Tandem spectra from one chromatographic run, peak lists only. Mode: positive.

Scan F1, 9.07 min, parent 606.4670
  115.112,100
  173.154,81
  117.094,47
  327.770,36
  597.944,35
  598.459,33
  429.275,27
  289.237,27
  175.136,26
  101.094,24
  598.608,24
  255.233,23
  543.401,23
  270.225,22
  108.083,21
  435.759,21
  407.307,21
  359.257,21
  157.109,20
  272.193,20
  342.818,20
  118.865,20
  423.820,20
  503.357,20
  214.158,19
  538.436,19
  269.719,19
  598.958,19

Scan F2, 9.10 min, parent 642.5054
  642.509,100
  240.155,32
  210.149,26
  258.169,25
  309.273,23
  215.172,21
  639.452,21
  259.164,21
  282.899,21
  164.926,20
  228.783,20
  184.148,20
  564.633,19
  169.118,19
  332.234,19
  365.740,19
  573.301,19
  267.188,18
  333.205,18
  90.975,18
  173.152,18
  469.520,18
  95.086,17
  116.119,17
  166.117,17
  561.435,17
  151.115,16
  184.888,16

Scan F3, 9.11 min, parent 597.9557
  173.153,100
  241.204,65
  115.113,63
  174.152,59
  142.125,55
  331.220,50
  231.192,45
  81.034,43
  215.152,43
  289.241,43
  117.091,42
  214.158,41
  353.276,40
  145.120,39
  249.216,39
  583.485,36
  233.165,35
  251.188,35
  312.262,35
  594.427,35
  116.122,34
  174.943,34
  328.213,34
  369.139,33
  433.015,33
  521.389,33
  429.304,32
  546.454,32

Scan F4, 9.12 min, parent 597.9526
  173.153,100
  115.112,97
  185.135,67
  117.091,55
  175.132,53
  231.192,37
  523.379,35
  233.175,31
  463.380,30
  330.233,28
  365.292,28
  176.149,27
  300.099,27
  298.736,27
  102.114,25
  157.124,25
  269.715,25
  190.899,24
  542.780,24
  101.096,24
  142.084,24
  289.240,24
  299.238,23
  215.146,23
  121.024,23
  279.237,23
  347.271,23
  307.254,22

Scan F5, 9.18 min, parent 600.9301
  598.482,100
  115.112,74
  214.152,44
  173.156,35
  269.716,32
  231.195,31
  243.172,27
  81.035,26
  334.270,26
  101.098,25
  99.076,25
  214.168,25
  251.188,24
  597.942,24
  135.118,23
  425.241,23
  535.423,23
  85.106,23
  272.195,23
  185.134,23
  137.135,22
  561.380,22
  255.231,22
  598.404,22
  117.094,22
  231.973,22
  369.354,22
  133.099,21

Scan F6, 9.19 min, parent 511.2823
  142.939,100
  160.948,25
  511.283,22
  133.104,10
  140.066,10
  120.038,10
  211.136,9
  200.870,9
  233.128,9
  465.772,9
  227.958,8
  286.868,8
  311.189,7
  349.297,7
  183.968,7
  111.104,7
  184.886,7
  160.968,7
  175.104,7
  190.894,7
  128.122,7
  441.294,7
  442.888,7
  309.879,7
  143.949,6
  427.799,6
  465.374,6
  351.817,6

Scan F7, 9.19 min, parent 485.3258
  485.324,100
  370.355,23
  369.335,20
  438.768,17
  362.214,16
  369.368,15
  246.946,15
  483.412,15
  84.091,14
  254.989,14
  290.842,14
  233.022,13
  469.400,13
  432.751,13
  82.945,11
  184.213,11
  460.177,11
  149.084,10
  285.813,10
  151.112,10
  281.824,8
  461.876,7
  441.300,5
  342.759,5
  482.380,5
  320.861,4

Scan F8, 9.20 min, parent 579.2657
  164.922,100
  579.262,38
  273.109,30
  165.130,29
  577.493,29
  328.757,29
  523.321,27
  354.727,26
  220.194,26
  442.319,26
  212.954,24
  536.965,23
  255.218,22
  189.159,22
  227.130,22
  297.278,22
  577.317,22
  120.983,21
  576.520,21
  169.121,20
  293.173,20
  142.945,20
  353.852,20
  576.577,20
  216.917,20
  238.909,20
  140.064,19
  223.121,19

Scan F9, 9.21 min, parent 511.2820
  142.938,100
  511.279,38
  144.934,12
  509.371,7
  172.144,7
  97.103,7
  160.947,7
  79.059,6
  304.831,6
  374.895,6
  143.935,6
  343.760,6
  469.384,6
  120.099,5
  183.964,5
  344.771,5
  385.812,5
  96.013,5
  476.950,5
  395.774,5
  452.998,5
  162.943,5
  206.902,5
  465.849,5
  90.975,5
  371.163,5
  494.394,5
  495.385,5

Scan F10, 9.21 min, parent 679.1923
  142.939,100
  495.264,87
  511.280,64
  264.847,41
  310.847,36
  663.455,33
  529.299,33
  157.139,31
  241.213,30
  677.475,30
  117.088,29
  149.130,29
  282.873,28
  291.857,27
  297.277,26
  676.607,26
  338.100,26
  261.329,25
  514.255,25
  551.327,25
  512.289,24
  269.250,24
  269.712,24
  439.198,23
  184.075,23
  255.242,23
  208.920,23
  339.125,22

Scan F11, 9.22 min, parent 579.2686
  164.920,100
  210.926,34
  577.491,29
  75.061,24
  369.361,22
  193.128,22
  230.959,21
  254.900,19
  299.132,19
  142.939,19
  237.161,18
  409.226,18
  353.272,18
  243.211,18
  89.065,17
  472.311,17
  127.077,17
  443.306,17
  226.950,16
  468.831,16
  212.884,16
  297.035,15
  161.131,15
  445.909,15
  549.250,15
  569.932,15
  576.494,15
  343.764,15

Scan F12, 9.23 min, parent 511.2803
  142.938,100
  160.948,13
  511.280,13
  144.939,7
  277.843,6
  293.216,5
  81.030,5
  85.100,5
  507.811,5
  258.215,5
  101.074,5
  408.788,5
  427.391,5
  442.804,5
  285.866,5
  450.775,5
  261.107,4
  183.967,4
  226.959,4
  133.081,4
  367.735,4
  184.888,4
  274.164,4
  109.100,4
  377.204,4
  495.309,4
  80.945,4
  389.377,4

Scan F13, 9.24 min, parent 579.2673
  164.921,100
  527.252,18
  201.166,17
  576.500,16
  99.081,14
  128.953,13
  177.114,13
  148.090,12
  288.828,12
  421.143,12
  513.836,12
  164.968,11
  183.873,11
  280.893,11
  313.268,11
  511.261,10
  275.126,10
  558.490,10
  210.942,10
  241.908,10
  372.707,10
  385.800,10
  442.795,10
  299.053,9
  561.741,9
  151.112,9
  414.782,9
  563.354,9

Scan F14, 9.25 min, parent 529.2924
  142.939,100
  511.280,41
  229.201,30
  101.066,29
  144.933,29
  252.269,29
  414.782,28
  190.898,27
  458.770,25
  361.049,25
  507.869,24
  221.124,23
  183.175,22
  236.206,22
  137.094,21
  193.141,20
  227.189,20
  186.885,15
  216.920,15
  217.201,15
  417.812,15
  485.330,14
  512.292,14
  527.425,12
  481.514,8
  514.390,8
  142.979,7
  403.212,4

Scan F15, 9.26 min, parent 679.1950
  142.940,100
  511.288,87
  164.921,64
  264.844,58
  283.259,57
  255.224,52
  310.857,50
  676.613,45
  379.245,42
  190.897,40
  89.061,37
  161.154,37
  269.207,37
  410.289,37
  664.472,37
  676.442,36
  459.320,36
  99.046,33
  292.118,33
  677.446,33
  434.254,33
  125.095,32
  216.946,32
  269.251,32
  406.292,32
  552.634,32
  283.920,31
  367.827,31

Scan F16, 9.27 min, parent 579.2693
  164.920,100
  142.941,83
  188.097,49
  243.174,45
  152.980,39
  544.709,39
  240.898,38
  146.950,38
  191.202,38
  199.169,38
  191.174,36
  248.263,36
  284.272,35
  326.081,34
  337.841,33
  210.919,33
  228.168,33
  371.251,32
  240.158,32
  430.764,31
  190.897,30
  166.920,29
  285.272,29
  246.940,29
  295.195,28
  536.389,27
  579.278,26
  165.923,26

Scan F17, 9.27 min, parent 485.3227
  485.322,100
  132.994,27
  290.219,23
  85.102,22
  318.852,19
  151.078,18
  168.040,18
  242.852,17
  316.188,16
  333.202,16
  184.884,15
  317.855,15
  323.813,15
  133.088,15
  275.087,14
  316.850,14
  361.812,14
  259.241,14
  241.235,13
  371.209,13
  397.235,13
  420.743,13
  154.163,12
  471.310,12
  175.035,12
  369.805,11
  148.940,11
  327.256,10

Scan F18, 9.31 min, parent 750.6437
  283.259,100
  255.230,95
  750.644,84
  109.100,52
  269.247,44
  151.085,40
  225.171,39
  241.210,35
  655.358,33
  89.066,32
  203.133,32
  99.083,31
  155.080,31
  256.238,31
  311.178,31
  412.865,31
  270.245,30
  124.074,30
  310.284,30
  327.201,30
  413.876,30
  283.301,29
  628.349,29
  356.845,28
  505.064,28
  161.128,27
  226.953,27
  469.391,27

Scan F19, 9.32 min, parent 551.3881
  551.386,100
  80.945,62
  512.287,59
  454.751,56
  142.938,55
  363.914,52
  121.101,50
  166.089,48
  226.953,48
  529.299,42
  482.671,39
  216.923,36
  149.054,35
  511.270,34
  325.223,32
  310.305,32
  89.057,30
  147.068,29
  359.027,29
  382.757,28
  548.430,28
  434.787,28
  356.755,27
  144.930,26
  324.782,26
  549.409,26
  549.338,26
  271.281,25

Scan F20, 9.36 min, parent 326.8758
  90.976,100
  261.892,51
  158.963,48
  200.020,39
  304.925,34
  192.030,33
  107.967,30
  248.019,29
  325.270,27
  233.902,23
  296.860,23
  270.120,22
  176.973,21
  222.859,21
  279.901,21
  263.900,20
  174.864,20
  210.887,20
  95.084,18
  282.933,18
  262.896,15
  311.216,4

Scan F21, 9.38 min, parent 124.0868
  124.087,100
  83.061,12

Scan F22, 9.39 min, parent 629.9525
  115.112,100
  214.156,73
  561.447,69
  627.481,68
  173.149,67
  117.091,65
  174.163,65
  101.098,62
  283.265,58
  445.351,48
  265.906,47
  411.126,46
  269.715,45
  118.938,44
  357.928,44
  226.956,43
  231.193,43
  145.029,42
  243.177,42
  235.144,41
  249.210,39
  463.192,39
  233.189,38
  289.237,38
  99.115,38
  575.460,38
  173.128,37
  465.184,37

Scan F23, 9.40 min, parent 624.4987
  624.497,100
  308.218,56
  117.092,25
  622.503,25
  233.169,21
  403.339,19
  365.285,18
  402.332,18
  152.100,16
  622.975,16
  597.334,16
  402.395,16
  589.479,15
  115.110,15
  368.064,15
  407.295,14
  231.196,14
  313.311,14
  301.219,13
  593.894,13
  185.137,13
  240.858,13
  269.716,13
  404.347,13
  101.094,13
  387.298,12
  82.945,12
  161.130,12

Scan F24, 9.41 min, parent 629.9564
  115.112,100
  627.487,74
  185.134,61
  301.216,46
  628.097,42
  177.117,39
  173.153,37
  174.155,37
  117.058,37
  251.182,37
  348.294,36
  253.927,36
  216.923,35
  242.858,35
  233.204,34
  309.197,34
  185.893,34
  319.172,34
  359.276,32
  619.418,32
  222.878,31
  313.282,31
  407.291,31
  614.643,31
  89.067,31
  100.081,31
  272.200,31
  298.747,31

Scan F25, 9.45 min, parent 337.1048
  337.104,100
  190.908,62
  82.947,48
  125.095,44
  267.100,44
  133.062,43
  111.083,41
  321.271,40
  194.082,32
  321.321,30
  288.822,26
  299.122,13

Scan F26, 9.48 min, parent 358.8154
  190.908,100
  163.076,54
  105.031,48
  357.229,47
  217.090,46
  80.947,37
  237.146,36
  184.896,30
  306.988,5

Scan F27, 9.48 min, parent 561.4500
  561.443,100
  447.334,39
  282.295,37
  377.787,35
  324.779,32
  344.775,32
  226.941,30
  253.886,28
  343.098,28
  151.029,28
  227.199,28
  228.901,28
  158.971,26
  472.731,25
  159.131,24
  426.841,24
  523.434,23
  118.092,22
  493.392,21
  207.180,21
  187.999,20
  505.342,20
  559.377,20
  298.232,20
  284.805,19
  136.915,18
  444.794,18
  554.894,15

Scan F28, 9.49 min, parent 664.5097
  233.174,100
  664.503,76
  231.201,72
  173.152,71
  175.134,67
  117.090,63
  656.027,50
  661.499,48
  619.403,43
  215.158,43
  467.309,42
  657.023,42
  227.203,42
  463.360,41
  115.113,40
  364.757,39
  272.193,39
  485.366,39
  301.215,38
  387.298,38
  215.193,38
  426.813,38
  656.503,37
  662.596,37
  485.840,37
  347.285,36
  108.087,35
  269.717,35

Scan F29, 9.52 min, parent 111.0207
  111.021,100
  107.011,75
  97.015,71

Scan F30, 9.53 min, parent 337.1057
  337.102,100
  321.310,33
  319.272,30
  162.910,29
  311.186,27
  319.297,26
  291.151,25
  184.886,21
  200.952,16

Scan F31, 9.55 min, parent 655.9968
  173.156,100
  185.137,46
  233.176,37
  231.193,32
  115.113,31
  242.847,28
  281.204,26
  298.730,25
  423.345,24
  150.936,23
  99.082,23
  110.022,22
  269.239,22
  214.171,22
  276.725,22
  480.434,22
  311.224,22
  117.091,21
  175.131,21
  318.008,21
  589.344,20
  652.482,20
  308.250,20
  319.257,20
  653.519,20
  97.060,20
  226.948,19
  250.200,19

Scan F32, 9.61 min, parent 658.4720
  115.113,100
  173.154,66
  301.214,55
  233.173,44
  590.480,44
  352.899,41
  231.191,40
  243.172,39
  117.095,39
  235.187,39
  589.486,38
  587.470,37
  557.777,34
  269.719,32
  155.114,30
  554.378,29
  241.194,26
  291.222,26
  298.748,26
  302.203,26
  117.116,25
  133.001,25
  177.112,25
  272.196,25
  81.031,25
  174.156,24
  497.831,24
  214.154,24

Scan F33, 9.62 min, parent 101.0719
  101.073,100
  100.521,38
  101.110,35

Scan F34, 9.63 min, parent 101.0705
  101.072,100
  100.089,32

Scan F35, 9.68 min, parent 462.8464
  226.948,100
  302.805,72
  80.950,68
  302.840,65
  158.966,57
  183.209,54
  385.212,53
  82.947,52
  90.975,50
  267.140,47
  184.891,46
  296.874,46
  258.999,46
  255.104,45
  266.857,43
  270.988,41
  395.755,41
  326.875,39
  247.218,37
  336.116,37
  233.025,35
  460.263,33
  250.861,32
  327.879,32
  395.178,28
  270.860,25

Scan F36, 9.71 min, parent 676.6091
  283.262,100
  676.616,69
  269.253,43
  289.170,39
  204.127,33
  219.219,32
  285.820,31
  307.720,30
  233.177,30
  381.297,29
  279.214,28
  465.331,28
  217.108,28
  538.695,27
  177.112,27
  441.764,27
  117.092,26
  223.172,26
  505.342,26
  227.196,25
  225.106,25
  342.767,25
  619.409,25
  196.018,24
  331.203,24
  470.810,24
  327.221,24
  448.858,23

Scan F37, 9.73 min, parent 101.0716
  101.069,100
  100.085,50
  100.484,49
  100.948,31

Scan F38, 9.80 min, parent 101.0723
  101.072,100
  92.327,34
  98.008,30

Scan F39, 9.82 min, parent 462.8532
  158.962,100
  226.947,94
  184.887,67
  200.949,44
  90.992,42
  350.871,41
  138.909,39
  222.922,39
  178.017,36
  147.006,34
  443.194,33
  157.084,32
  228.927,32
  432.276,32
  364.795,31
  227.952,31
  326.867,29
  128.908,28
  332.814,28
  461.321,28
  352.802,27
  259.911,26
  265.913,26
  400.821,26
  183.216,25
  394.246,24
  460.156,24
  323.902,21

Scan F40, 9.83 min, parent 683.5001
  115.117,100
  175.127,90
  117.091,88
  680.470,84
  173.154,76
  177.114,70
  233.175,70
  681.514,68
  217.146,64
  681.559,64
  516.851,63
  652.462,60
  162.910,59
  282.191,59
  214.156,57
  261.127,57
  356.782,55
  227.202,54
  185.130,52
  302.708,52
  361.265,52
  363.164,52
  579.899,52
  118.094,51
  305.871,51
  307.253,50
  328.257,50
  446.863,50

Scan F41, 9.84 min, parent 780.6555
  227.200,100
  255.230,93
  269.245,78
  753.528,47
  609.729,45
  117.094,41
  300.805,40
  422.789,40
  390.269,39
  375.850,38
  224.162,38
  358.783,38
  734.738,38
  301.212,37
  777.437,37
  369.231,36
  642.728,35
  780.659,35
  291.911,34
  556.402,34
  614.721,34
  169.196,34
  285.910,34
  615.481,33
  478.754,33
  545.368,33
  725.837,33
  315.938,32

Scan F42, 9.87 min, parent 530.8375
  158.963,100
  226.949,80
  89.061,60
  393.314,56
  497.365,55
  200.870,54
  158.981,50
  285.242,44
  229.108,43
  394.873,43
  279.197,39
  461.393,39
  90.979,38
  393.776,36
  462.483,35
  190.899,35
  362.925,34
  330.031,33
  344.827,33
  418.825,33
  486.203,33
  521.340,32
  299.917,31
  487.370,30
  224.882,29
  295.092,29
  227.954,28
  464.751,28

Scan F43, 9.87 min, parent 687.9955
  101.095,100
  185.133,86
  325.213,73
  173.153,70
  685.467,50
  563.371,49
  175.126,48
  543.392,48
  231.192,46
  389.248,46
  215.155,45
  256.955,45
  370.263,45
  261.706,44
  441.316,44
  115.116,44
  244.167,44
  214.156,43
  651.436,43
  81.031,42
  233.176,42
  468.806,42
  685.496,42
  224.060,41
  313.279,41
  322.737,41
  490.764,41
  679.797,41

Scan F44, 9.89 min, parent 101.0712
  101.070,100
  98.426,17

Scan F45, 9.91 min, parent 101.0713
  101.072,100
  101.210,10
  100.087,8
  101.492,6

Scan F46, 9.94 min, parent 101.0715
  101.073,100
  79.956,13
  88.172,8

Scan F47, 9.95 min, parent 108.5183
  98.014,100
  101.897,55
  96.011,49
  89.952,48
  100.004,18

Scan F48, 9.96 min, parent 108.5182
  98.014,100
  88.022,12
  89.963,11
  93.006,7
  78.002,7
  88.006,6
  97.026,6
  97.012,5
  100.014,5
  96.874,5
  106.852,4
  103.042,4
  100.956,4
  100.940,2

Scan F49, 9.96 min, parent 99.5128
  97.010,100
  88.023,71
  97.029,44
  88.004,21
  89.001,21
  98.005,21
  79.019,18
  87.004,18
  96.015,12
  78.998,9
  74.939,9

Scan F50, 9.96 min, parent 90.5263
  88.024,100
  79.018,37
  88.073,2

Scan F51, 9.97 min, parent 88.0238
  88.023,100
  79.018,76
  85.885,47
  74.939,42

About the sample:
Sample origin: Homo sapiens
MS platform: maXis
Run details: time: week 6.5; clinical group: healthy; treatment: common beauty products applied; method: C18 positive ESI, maXis Q-TOF; material: skin swab, Face
Title: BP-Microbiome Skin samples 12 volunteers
